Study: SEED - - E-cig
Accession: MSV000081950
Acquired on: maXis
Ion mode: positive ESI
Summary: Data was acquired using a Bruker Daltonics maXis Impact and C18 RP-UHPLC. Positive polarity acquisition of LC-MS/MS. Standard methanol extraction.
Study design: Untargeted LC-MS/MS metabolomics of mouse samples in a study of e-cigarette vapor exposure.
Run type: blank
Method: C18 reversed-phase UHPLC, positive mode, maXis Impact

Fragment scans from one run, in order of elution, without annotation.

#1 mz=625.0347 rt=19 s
mz,intensity
393.970,2
475.992,2
477.989,4
540.005,11
558.015,4
622.029,100
623.032,19

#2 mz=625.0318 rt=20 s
mz,intensity
393.969,3
475.992,2
477.989,4
540.005,12
558.016,4
622.029,100
623.032,18

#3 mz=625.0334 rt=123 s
mz,intensity
393.970,3
455.987,2
475.993,3
477.989,5
540.006,12
558.017,4
622.029,100
623.032,19

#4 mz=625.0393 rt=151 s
mz,intensity
393.970,3
455.987,3
475.993,3
477.989,5
540.006,11
558.017,5
622.029,100
623.032,18

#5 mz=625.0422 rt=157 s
mz,intensity
393.971,2
475.993,3
477.988,4
540.005,11
558.017,4
622.029,100
623.032,18

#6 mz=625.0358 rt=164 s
mz,intensity
393.970,2
475.994,2
477.990,4
540.005,12
558.016,4
622.029,100
623.031,19

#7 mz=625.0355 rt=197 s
mz,intensity
393.970,2
455.988,2
475.994,2
477.988,4
540.006,11
558.016,4
622.029,100
623.032,18

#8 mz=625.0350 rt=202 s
mz,intensity
393.971,2
455.987,2
475.995,2
477.989,4
540.006,11
558.016,4
622.029,100
623.032,19

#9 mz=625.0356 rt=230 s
mz,intensity
393.970,2
455.987,2
475.995,2
477.989,4
540.006,11
558.016,4
622.029,100
623.032,18

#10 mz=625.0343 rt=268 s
mz,intensity
393.970,2
475.993,3
477.989,4
540.005,11
558.017,4
622.029,100
623.031,19

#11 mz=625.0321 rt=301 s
mz,intensity
393.971,2
455.988,2
475.993,2
477.989,5
540.007,12
558.016,4
622.029,100
623.032,18

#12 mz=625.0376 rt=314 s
mz,intensity
475.994,2
477.989,4
540.005,11
558.016,4
622.028,100
623.031,19

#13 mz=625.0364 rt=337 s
mz,intensity
393.971,2
455.987,2
475.994,3
477.989,5
540.005,10
558.016,4
622.029,100
623.032,17

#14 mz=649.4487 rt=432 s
mz,intensity
335.192,6
649.450,100

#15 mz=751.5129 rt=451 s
mz,intensity
146.983,4
184.072,22
577.517,11
578.521,9
751.517,100

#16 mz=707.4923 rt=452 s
mz,intensity
184.072,3
644.005,4
707.494,100

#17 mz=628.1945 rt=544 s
mz,intensity
223.062,54
224.064,13
225.043,28
266.998,16
281.050,22
285.009,44
286.014,12
299.062,60
355.070,100
356.071,39
357.068,28
359.029,28
371.101,18
625.041,16

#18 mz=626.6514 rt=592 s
mz,intensity
190.901,3
289.940,3
393.970,3
456.984,4
476.995,5
477.994,4
478.994,4
541.011,17
542.012,4
559.022,7
622.029,5
623.033,100
624.035,69
625.040,6

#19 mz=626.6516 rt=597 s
mz,intensity
190.903,8
289.945,3
331.960,3
394.969,2
478.000,4
478.994,6
540.005,4
541.007,10
542.006,5
560.018,3
622.031,4
623.032,100
624.034,67
625.035,10

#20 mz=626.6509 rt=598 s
mz,intensity
190.901,6
291.937,3
394.975,4
476.997,4
477.992,4
478.991,8
540.009,4
541.009,12
542.011,4
559.016,7
622.028,6
623.032,100
624.035,68
625.039,10

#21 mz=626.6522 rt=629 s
mz,intensity
190.904,7
289.941,3
415.980,4
476.992,4
477.990,5
478.992,4
540.003,4
541.007,16
542.008,11
559.022,7
622.031,4
623.033,100
624.033,69
625.036,9

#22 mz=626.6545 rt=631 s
mz,intensity
190.901,9
394.972,4
456.988,7
476.993,6
477.992,4
478.989,7
539.993,3
541.010,12
542.009,6
559.016,7
560.020,6
623.032,100
624.032,65
625.038,6
